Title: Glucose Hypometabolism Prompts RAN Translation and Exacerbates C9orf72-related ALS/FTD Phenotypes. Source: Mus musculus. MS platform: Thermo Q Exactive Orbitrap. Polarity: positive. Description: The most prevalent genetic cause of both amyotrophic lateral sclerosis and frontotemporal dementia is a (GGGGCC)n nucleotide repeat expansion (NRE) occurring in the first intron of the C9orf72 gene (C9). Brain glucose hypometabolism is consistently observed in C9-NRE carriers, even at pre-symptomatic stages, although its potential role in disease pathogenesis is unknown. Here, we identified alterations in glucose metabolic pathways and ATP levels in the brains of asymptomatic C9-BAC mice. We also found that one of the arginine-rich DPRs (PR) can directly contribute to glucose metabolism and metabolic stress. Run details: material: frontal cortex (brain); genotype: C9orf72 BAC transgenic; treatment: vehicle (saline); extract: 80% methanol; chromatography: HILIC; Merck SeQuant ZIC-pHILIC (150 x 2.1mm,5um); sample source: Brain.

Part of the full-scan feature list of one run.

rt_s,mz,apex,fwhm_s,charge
783,417.160,5.5e4,12,-
783,212.086,5.3e4,34,-
783,178.992,4.5e4,16,-
783,522.007,3.8e4,12,-
783,214.179,3.6e4,106,-
783,374.154,3.3e4,30,-
783,208.133,3.1e4,325,-
783,408.028,2.7e4,11,-
784,190.156,1.3e5,16,-
784,624.093,5.4e4,9,-
784,212.084,5.3e4,70,-
784,366.095,4.4e4,14,-
784,205.154,3.9e4,24,-
784,710.220,3.3e4,10,-
784,554.076,3.1e4,19,-
784,131.089,3.0e4,38,-
784,140.001,2.8e4,73,-
784,193.097,2.6e4,100,-
784,291.118,2.6e4,15,-
784,191.081,2.3e4,92,-
784,234.169,2.3e4,321,-
785,243.026,1.3e5,14,-
785,152.070,9.7e4,323,-
785,323.090,7.9e4,14,-
785,228.195,6.8e4,312,-
785,241.154,6.2e4,236,-
785,134.071,4.2e4,334,-
785,163.139,3.4e4,54,-
785,930.117,3.4e4,9,-
785,194.153,3.3e4,83,-
785,284.052,3.0e4,7,-
785,290.079,2.4e4,69,-
785,143.117,2.4e4,299,-
787,225.015,9.8e4,11,-
787,127.039,7.2e4,12,-
787,198.075,4.4e4,11,-
787,290.268,4.3e4,242,-
787,140.010,3.8e4,16,-
787,119.060,3.2e4,332,-
787,138.066,3.0e4,330,-
787,183.061,2.3e4,12,-
788,283.018,1.5e5,18,-
788,191.066,9.4e4,11,-
788,302.062,6.6e4,16,-
788,124.112,4.1e4,364,-
788,163.126,4.1e4,33,-
788,665.037,2.9e4,14,-
788,253.179,2.6e4,314,-
789,422.034,4.3e5,15,1
789,589.042,1.4e5,15,1
789,538.082,1.3e5,14,1
789,334.123,7.0e4,13,-
789,567.060,5.1e4,14,-
790,359.084,2.6e5,11,1
790,611.024,3.7e4,11,-
792,172.096,4.3e4,338,-
792,205.081,3.3e4,15,-
792,351.067,3.2e4,14,-
792,147.112,3.2e4,56,-
792,119.081,2.8e4,58,-
792,134.060,2.6e4,293,-
792,180.065,2.5e4,28,-
792,122.081,2.4e4,51,-
793,333.057,2.7e4,30,-
794,364.134,2.6e4,13,-
795,537.164,2.4e4,144,-
795,168.101,2.4e4,11,-
797,269.106,2.4e4,60,-
798,277.082,4.8e4,13,-
798,709.933,4.5e4,50,-
798,248.087,3.5e4,13,-
798,175.144,3.2e4,35,-
798,152.047,3.0e4,211,-
799,508.002,1.9e5,24,1
799,158.117,9.3e4,369,-
799,155.117,7.5e4,316,-
799,744.080,5.6e4,14,-
799,213.159,3.6e4,121,-
799,259.092,2.8e4,9,-
799,147.055,2.4e4,312,-
799,300.891,2.3e4,41,-
800,260.076,1.0e5,13,-
800,321.066,4.5e4,11,-
802,488.189,1.8e5,11,1
802,278.099,1.2e5,14,-
802,170.092,8.0e4,181,-
802,186.123,7.7e4,367,-
802,214.070,5.2e4,13,-
802,270.147,4.7e4,58,-
802,315.058,3.7e4,10,-
802,621.317,3.4e4,19,-
802,709.790,3.3e4,29,-
802,419.042,3.0e4,9,-
802,118.065,2.3e4,72,-
803,277.090,8.6e4,18,-
803,320.108,7.4e4,14,-
806,288.047,2.8e4,18,-
807,402.976,2.7e4,14,-
812,263.087,4.6e5,12,1
812,163.140,3.9e4,49,-
